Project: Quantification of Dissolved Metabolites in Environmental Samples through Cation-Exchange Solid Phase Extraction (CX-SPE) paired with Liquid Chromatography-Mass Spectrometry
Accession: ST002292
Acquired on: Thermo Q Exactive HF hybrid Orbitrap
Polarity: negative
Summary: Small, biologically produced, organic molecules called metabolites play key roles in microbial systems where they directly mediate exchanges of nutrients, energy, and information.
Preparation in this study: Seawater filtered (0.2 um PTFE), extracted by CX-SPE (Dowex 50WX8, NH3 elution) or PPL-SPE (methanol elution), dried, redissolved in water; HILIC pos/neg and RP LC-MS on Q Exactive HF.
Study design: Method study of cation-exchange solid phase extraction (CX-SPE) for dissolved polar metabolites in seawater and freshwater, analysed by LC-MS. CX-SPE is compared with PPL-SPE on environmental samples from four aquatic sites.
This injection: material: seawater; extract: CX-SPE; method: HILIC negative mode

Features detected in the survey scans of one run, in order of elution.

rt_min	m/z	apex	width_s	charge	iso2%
5.30	104.024	1.2e5	9	-	-
5.32	84.008	1.2e5	11	-	-
5.33	297.153	1.3e5	6	-	-
5.33	102.055	1.1e5	113	-	-
5.35	61.116	1.9e5	42	-	-
5.36	339.928	1.2e5	14	-	-
5.38	148.969	9.4e4	11	-	-
5.39	62.004	1.3e5	8	-	-
5.39	135.097	1.2e5	5	-	-
5.39	131.070	1.0e5	30	-	-
5.41	108.019	2.9e5	6	-	-
5.41	116.024	2.6e5	5	-	-
5.42	112.998	1.4e5	11	-	-
5.46	198.078	2.8e5	12	-	-
5.46	148.051	2.7e5	14	-	-
5.46	213.089	2.5e5	3	-	-
5.46	107.024	2.3e5	24	-	-
5.46	161.046	2.2e5	4	-	-
5.46	190.073	1.8e5	13	-	-
5.46	101.980	1.4e5	21	-	-
5.49	256.086	1.2e5	6	-	-
5.50	62.001	1.9e5	9	-	-
5.50	226.109	9.6e4	7	-	-
5.52	62.023	2.6e5	18	-	-
5.52	184.007	1.4e5	29	-	-
5.52	394.126	1.3e5	18	-	-
5.53	150.067	1.3e5	7	-	-
5.55	147.067	2.2e5	12	-	-
5.56	112.998	1.3e5	6	-	-
5.61	87.008	1.4e5	12	-	-
5.63	479.103	1.8e5	28	-	-
5.64	227.143	2.8e5	9	-	-
5.64	62.002	1.6e5	10	-	-
5.69	88.003	3.0e5	38	-	-
5.70	162.939	2.1e5	10	-	-
5.70	249.970	1.8e5	45	-	-
5.72	214.081	2.2e5	30	-	-
5.72	184.007	1.8e5	44	-	-
5.75	73.028	1.3e5	10	-	-
5.76	186.905	2.1e5	30	-	-
5.78	61.968	1.6e5	8	-	-
5.78	93.034	1.3e5	8	-	-
5.79	389.063	1.1e5	11	-	-
5.84	118.040	3.0e5	7	-	-
5.84	96.984	1.3e5	18	-	-
5.86	339.904	1.5e5	7	-	-
5.86	158.008	1.1e5	7	-	-
5.89	231.944	2.3e5	58	-	-
5.89	87.008	2.0e5	17	-	-
5.90	358.054	2.4e5	51	-	-
5.90	170.996	1.4e5	8	-	-
5.93	479.104	1.8e5	8	-	-
5.93	162.939	1.6e5	13	-	-
5.96	227.202	2.0e5	8	-	-
5.98	61.968	2.6e5	11	-	-
5.98	394.126	2.2e5	34	-	-
5.98	148.969	1.5e5	6	-	-
6.01	143.107	1.6e5	7	-	-
6.05	61.974	2.5e5	35	-	-
6.05	62.000	2.4e5	19	-	-
6.05	122.035	1.9e5	9	-	-
6.08	162.939	1.9e5	5	-	-
6.08	101.980	1.7e5	24	-	-
6.14	215.997	1.7e5	4	-	-
6.14	162.078	1.3e5	6	-	-
6.16	131.035	3.0e5	5	-	-
6.16	187.007	2.9e5	4	-	-
6.16	118.040	2.8e5	6	-	-
6.16	134.035	2.7e5	4	-	-
6.16	90.009	2.6e5	6	-	-
6.16	186.078	2.6e5	8	-	-
6.16	136.051	2.2e5	4	-	-
6.16	148.952	1.8e5	332	-	-
6.16	198.078	1.4e5	6	-	-
6.16	154.014	1.1e5	5	-	-
6.16	173.046	9.6e4	6	-	-
6.17	139.058	2.1e5	30	-	-
6.21	263.917	2.8e5	6	-	-
6.21	251.032	1.4e5	5	-	-
6.21	154.087	1.2e5	37	-	-
6.21	339.200	1.0e5	39	-	-
6.21	61.027	8.3e4	5	-	-
6.21	134.894	5.5e4	4	-	-
6.21	236.953	4.6e4	20	-	-
6.22	167.053	1.2e5	5	-	-
6.22	221.984	7.6e4	5	-	-
6.22	206.163	7.3e4	105	-	-
6.22	411.091	4.5e4	7	-	-
6.22	149.076	4.2e4	6	-	-
6.25	80.011	1.7e5	8	-	-
6.25	202.991	1.1e5	10	-	-
6.25	161.083	1.0e5	17	-	-
6.25	188.094	6.1e4	5	-	-
6.25	148.062	5.6e4	21	-	-
6.25	204.089	5.1e4	18	-	-
6.25	134.059	4.9e4	9	-	-
6.25	127.076	4.1e4	10	-	-
6.25	140.046	4.0e4	5	-	-
6.25	139.975	3.6e4	9	-	-
6.27	95.024	1.6e5	11	-	-
